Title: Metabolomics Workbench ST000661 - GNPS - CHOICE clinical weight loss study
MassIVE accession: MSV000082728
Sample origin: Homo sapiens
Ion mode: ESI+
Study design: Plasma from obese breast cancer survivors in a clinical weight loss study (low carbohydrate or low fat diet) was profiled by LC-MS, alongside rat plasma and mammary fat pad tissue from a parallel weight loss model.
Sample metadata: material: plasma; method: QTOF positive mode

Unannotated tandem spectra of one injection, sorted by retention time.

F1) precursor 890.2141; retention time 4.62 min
Product m/z | Height
---: | ---:
116.966 | 9
195.036 | 62
695.980 | 23
807.118 | 8
807.147 | 47
863.209 | 100
863.245 | 4
890.220 | 58

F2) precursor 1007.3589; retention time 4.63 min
Product m/z | Height
---: | ---:
479.081 | 3
895.229 | 32
951.296 | 20
1007.357 | 100

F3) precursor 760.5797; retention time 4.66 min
Product m/z | Height
---: | ---:
140.067 | 4
140.118 | 4
184.073 | 18
566.462 | 5
719.277 | 100
760.581 | 76

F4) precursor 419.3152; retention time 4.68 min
Product m/z | Height
---: | ---:
57.071 | 4
57.079 | 4
57.086 | 9
71.088 | 41
85.103 | 20
121.030 | 3
127.146 | 14
127.158 | 7
149.024 | 79
167.032 | 7
275.164 | 24
293.181 | 10
419.312 | 100

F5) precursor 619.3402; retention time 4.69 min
Product m/z | Height
---: | ---:
142.075 | 7
143.085 | 30
147.020 | 27
159.085 | 53
175.015 | 15
205.043 | 24
223.049 | 20
279.115 | 37
279.129 | 9
321.021 | 40
431.140 | 82
453.115 | 54
509.170 | 38
509.190 | 70
565.258 | 100

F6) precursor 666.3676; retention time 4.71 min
Product m/z | Height
---: | ---:
433.153 | 3
453.120 | 4
509.183 | 13
565.244 | 8
621.309 | 100
666.366 | 92

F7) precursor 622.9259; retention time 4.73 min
Product m/z | Height
---: | ---:
223.052 | 29
224.057 | 12
271.206 | 9
272.209 | 12
279.114 | 17
280.119 | 13
335.178 | 12
336.180 | 14
398.062 | 8
433.154 | 9
434.158 | 10
453.123 | 17
454.127 | 28
509.185 | 34
510.189 | 100
565.246 | 11
566.251 | 83
567.249 | 6

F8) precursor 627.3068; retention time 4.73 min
Product m/z | Height
---: | ---:
224.053 | 8
225.056 | 4
454.137 | 6
511.191 | 9
567.256 | 100

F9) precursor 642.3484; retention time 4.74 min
Product m/z | Height
---: | ---:
274.205 | 3
281.123 | 5
337.182 | 3
456.126 | 3
456.140 | 3
511.193 | 4
512.196 | 16
513.195 | 11
567.255 | 5
569.256 | 18
624.305 | 3
624.330 | 8
625.321 | 100
642.349 | 9

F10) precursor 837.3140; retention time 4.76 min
Product m/z | Height
---: | ---:
217.018 | 23
643.290 | 100
837.322 | 81

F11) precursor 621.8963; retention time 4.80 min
Product m/z | Height
---: | ---:
205.041 | 3
215.144 | 6
223.052 | 25
271.206 | 14
279.115 | 20
297.126 | 3
335.178 | 20
397.060 | 7
433.154 | 11
453.122 | 32
509.185 | 100
510.186 | 9
565.247 | 66
566.249 | 10

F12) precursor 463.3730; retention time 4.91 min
Product m/z | Height
---: | ---:
125.062 | 2
137.064 | 11
167.071 | 9
195.043 | 6
403.361 | 25
430.081 | 15
445.380 | 63
463.373 | 100

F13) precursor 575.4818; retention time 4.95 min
Product m/z | Height
---: | ---:
515.341 | 7
558.466 | 100

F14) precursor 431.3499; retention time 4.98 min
Product m/z | Height
---: | ---:
116.967 | 16
134.976 | 4
152.987 | 4
195.035 | 61
237.082 | 100
431.347 | 13

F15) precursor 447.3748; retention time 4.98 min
Product m/z | Height
---: | ---:
164.115 | 8
429.391 | 100
447.369 | 11

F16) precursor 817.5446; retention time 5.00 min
Product m/z | Height
---: | ---:
163.114 | 5
179.105 | 11
219.175 | 26
235.163 | 2
308.134 | 4
364.189 | 4
470.226 | 11
526.287 | 2
526.298 | 3
576.264 | 4
582.349 | 8
582.366 | 2
632.326 | 5
632.343 | 12
688.398 | 29
744.460 | 10
800.521 | 14
817.548 | 100

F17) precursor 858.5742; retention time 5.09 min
Product m/z | Height
---: | ---:
59.063 | 2
184.071 | 1
306.996 | 2
514.462 | 14
514.501 | 2
516.471 | 3
518.494 | 1
638.443 | 5
675.487 | 2
697.555 | 4
773.491 | 4
773.522 | 5
797.504 | 4
798.445 | 3
798.466 | 8
798.501 | 1
800.551 | 1
858.578 | 100

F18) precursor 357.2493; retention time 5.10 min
Product m/z | Height
---: | ---:
104.106 | 11
162.946 | 48
222.019 | 4
296.964 | 14
348.250 | 15
357.245 | 100

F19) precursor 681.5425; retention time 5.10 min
Product m/z | Height
---: | ---:
271.204 | 1
331.126 | 2
335.177 | 2
453.133 | 2
468.473 | 3
492.473 | 2
498.484 | 22
509.182 | 9
565.245 | 8
621.308 | 31
622.445 | 1
622.475 | 40
639.318 | 3
681.547 | 100

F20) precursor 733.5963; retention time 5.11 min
Product m/z | Height
---: | ---:
184.074 | 40
414.303 | 4
675.542 | 100
733.591 | 11

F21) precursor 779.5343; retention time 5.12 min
Product m/z | Height
---: | ---:
217.021 | 3
514.458 | 11
638.449 | 27
681.553 | 3
695.524 | 4
697.519 | 70
699.545 | 2
719.282 | 7
761.498 | 3
779.524 | 100

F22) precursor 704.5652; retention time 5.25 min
Product m/z | Height
---: | ---:
124.999 | 1
184.073 | 30
185.076 | 12
186.078 | 11
187.080 | 2
686.557 | 1
702.331 | 1
704.568 | 100

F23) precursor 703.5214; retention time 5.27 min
Product m/z | Height
---: | ---:
184.073 | 100
185.076 | 31
186.077 | 13
685.558 | 3

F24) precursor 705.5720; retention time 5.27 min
Product m/z | Height
---: | ---:
86.098 | 1
125.001 | 1
163.110 | 1
184.074 | 25
185.076 | 11
186.079 | 11
187.080 | 4
219.172 | 5
632.331 | 2
688.370 | 2
705.570 | 100

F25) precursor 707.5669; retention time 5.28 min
Product m/z | Height
---: | ---:
494.493 | 4
500.447 | 1
500.479 | 1
518.488 | 3
524.499 | 18
646.439 | 1
648.494 | 24
648.532 | 2
650.419 | 1
705.357 | 1
707.566 | 100

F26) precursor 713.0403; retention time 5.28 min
Product m/z | Height
---: | ---:
184.077 | 14
184.091 | 5
500.485 | 16
518.494 | 37
524.520 | 8
664.471 | 51
683.503 | 19
701.561 | 52
702.550 | 24
713.030 | 23
713.051 | 100

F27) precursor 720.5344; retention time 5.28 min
Product m/z | Height
---: | ---:
95.086 | 1
184.077 | 2
262.249 | 1
280.255 | 1
280.268 | 2
361.256 | 1
461.790 | 2
461.808 | 2
500.482 | 13
518.490 | 11
526.444 | 1
650.418 | 3
661.492 | 1
680.423 | 2
680.451 | 3
690.997 | 6
718.228 | 2
720.535 | 100

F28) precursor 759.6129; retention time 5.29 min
Product m/z | Height
---: | ---:
184.073 | 30
701.557 | 100

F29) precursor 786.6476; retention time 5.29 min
Product m/z | Height
---: | ---:
86.099 | 5
184.073 | 13
198.086 | 1
540.468 | 2
715.577 | 2
723.540 | 1
727.428 | 1
728.532 | 1
768.583 | 1
786.644 | 100

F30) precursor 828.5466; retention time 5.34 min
Product m/z | Height
---: | ---:
184.073 | 13
503.290 | 1
545.379 | 1
599.462 | 1
624.377 | 1
625.390 | 1
628.394 | 1
645.483 | 1
669.375 | 2
682.440 | 1
683.449 | 11
684.454 | 1
723.462 | 1
723.542 | 1
728.449 | 2
782.531 | 2
810.594 | 3
828.549 | 100

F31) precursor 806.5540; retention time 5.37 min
Product m/z | Height
---: | ---:
184.073 | 19
185.076 | 1
222.088 | 2
341.124 | 1
478.326 | 1
537.340 | 4
550.350 | 3
606.412 | 3
621.435 | 5
650.435 | 3
653.428 | 1
660.462 | 1
661.468 | 16
693.455 | 1
706.466 | 1
724.542 | 1
760.546 | 1
806.556 | 100

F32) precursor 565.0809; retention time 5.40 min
Product m/z | Height
---: | ---:
116.968 | 3
195.036 | 25
268.949 | 4
310.996 | 6
329.007 | 14
353.044 | 3
371.054 | 100
565.082 | 6

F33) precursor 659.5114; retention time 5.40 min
Product m/z | Height
---: | ---:
262.254 | 14
280.260 | 6
500.479 | 36
518.491 | 97
518.528 | 5
641.492 | 8
641.517 | 4
659.514 | 100

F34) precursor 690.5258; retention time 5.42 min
Product m/z | Height
---: | ---:
184.073 | 100
185.076 | 18

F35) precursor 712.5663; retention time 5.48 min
Product m/z | Height
---: | ---:
528.474 | 8
529.479 | 62
652.465 | 15
653.471 | 100

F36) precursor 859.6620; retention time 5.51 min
Product m/z | Height
---: | ---:
59.062 | 1
104.107 | 1
125.001 | 1
184.073 | 12
594.456 | 2
665.478 | 2
799.484 | 3
802.530 | 2
859.660 | 100

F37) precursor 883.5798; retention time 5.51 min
Product m/z | Height
---: | ---:
184.073 | 29
689.557 | 100
689.632 | 5
802.538 | 3
823.481 | 3
824.562 | 3
883.581 | 17

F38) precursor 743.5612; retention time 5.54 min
Product m/z | Height
---: | ---:
124.999 | 1
184.073 | 14
185.076 | 1
558.497 | 1
559.494 | 2
560.498 | 11
683.508 | 1
684.486 | 17
730.534 | 2
743.556 | 100

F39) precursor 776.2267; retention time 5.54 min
Product m/z | Height
---: | ---:
184.072 | 3
207.034 | 4
223.063 | 10
266.996 | 9
281.053 | 18
297.082 | 10
341.018 | 21
355.071 | 37
371.101 | 44
429.091 | 24
445.120 | 29
503.107 | 16
519.146 | 5
717.449 | 5
730.533 | 4
741.193 | 25
746.024 | 3
776.233 | 100

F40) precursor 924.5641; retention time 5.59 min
Product m/z | Height
---: | ---:
184.074 | 12
730.535 | 100
924.565 | 22

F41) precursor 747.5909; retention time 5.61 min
Product m/z | Height
---: | ---:
184.074 | 100
220.175 | 16
437.313 | 6
465.350 | 18
558.488 | 10
558.528 | 3
687.311 | 14
689.554 | 18
729.610 | 15

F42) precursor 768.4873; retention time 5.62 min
Product m/z | Height
---: | ---:
184.071 | 30
506.323 | 2
610.320 | 20
709.415 | 31
709.473 | 4
709.508 | 6
768.494 | 100

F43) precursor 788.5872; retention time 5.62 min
Product m/z | Height
---: | ---:
184.073 | 21
730.536 | 100
788.583 | 50

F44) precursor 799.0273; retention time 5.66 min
Product m/z | Height
---: | ---:
184.075 | 60
217.018 | 43
219.175 | 100
409.745 | 9
411.043 | 92
799.022 | 78

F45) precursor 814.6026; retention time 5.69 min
Product m/z | Height
---: | ---:
184.074 | 19
631.470 | 5
755.467 | 5
756.555 | 100
814.598 | 17

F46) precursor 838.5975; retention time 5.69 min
Product m/z | Height
---: | ---:
184.073 | 14
502.334 | 3
578.521 | 8
778.518 | 5
778.541 | 3
780.555 | 100
838.602 | 19

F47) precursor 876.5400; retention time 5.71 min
Product m/z | Height
---: | ---:
146.981 | 1
184.076 | 3
319.225 | 1
577.516 | 2
595.467 | 2
693.486 | 16
697.910 | 1
719.487 | 2
778.538 | 5
778.578 | 2
779.536 | 2
779.564 | 2
816.522 | 1
817.468 | 10
817.498 | 4
854.528 | 4
873.682 | 1
876.547 | 100

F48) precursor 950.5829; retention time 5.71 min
Product m/z | Height
---: | ---:
184.073 | 10
756.552 | 100
950.582 | 29

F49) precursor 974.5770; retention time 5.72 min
Product m/z | Height
---: | ---:
184.073 | 11
780.551 | 100
974.580 | 26

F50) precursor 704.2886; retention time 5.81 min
Product m/z | Height
---: | ---:
125.001 | 6
184.074 | 100
185.076 | 7
685.560 | 4

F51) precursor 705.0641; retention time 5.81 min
Product m/z | Height
---: | ---:
125.001 | 4
184.074 | 100
185.077 | 16

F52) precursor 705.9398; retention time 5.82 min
Product m/z | Height
---: | ---:
125.001 | 4
184.074 | 100
185.077 | 36
186.078 | 15
687.570 | 4

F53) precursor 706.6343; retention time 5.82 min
Product m/z | Height
---: | ---:
125.001 | 4
184.074 | 100
185.077 | 42
186.078 | 38
187.082 | 6
688.573 | 4

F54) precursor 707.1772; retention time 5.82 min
Product m/z | Height
---: | ---:
125.001 | 4
184.073 | 100
185.078 | 43
186.078 | 26
187.080 | 4
704.573 | 6

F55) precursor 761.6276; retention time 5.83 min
Product m/z | Height
---: | ---:
184.073 | 38
703.573 | 100
761.620 | 6

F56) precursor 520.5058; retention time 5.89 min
Product m/z | Height
---: | ---:
184.072 | 8
252.266 | 16
264.269 | 94
282.277 | 7
502.496 | 26
520.506 | 100

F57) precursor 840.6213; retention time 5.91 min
Product m/z | Height
---: | ---:
184.074 | 14
782.570 | 100
840.620 | 18

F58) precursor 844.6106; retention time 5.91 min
Product m/z | Height
---: | ---:
162.959 | 2
184.075 | 7
264.269 | 12
408.220 | 2
490.500 | 3
502.499 | 8
504.501 | 2
520.507 | 6
542.315 | 2
542.333 | 1
574.408 | 1
782.552 | 3
782.574 | 5
785.457 | 12
785.582 | 3
786.577 | 1
786.608 | 3
844.611 | 100

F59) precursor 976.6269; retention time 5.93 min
Product m/z | Height
---: | ---:
184.073 | 10
782.569 | 100

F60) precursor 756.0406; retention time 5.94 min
Product m/z | Height
---: | ---:
124.999 | 5
184.073 | 40
262.251 | 3
336.222 | 2
464.319 | 4
475.797 | 2
502.336 | 3
528.512 | 8
546.522 | 6
561.481 | 5
605.405 | 3
634.932 | 4
664.426 | 3
678.465 | 3
708.483 | 5
723.437 | 4
726.518 | 5
756.049 | 100
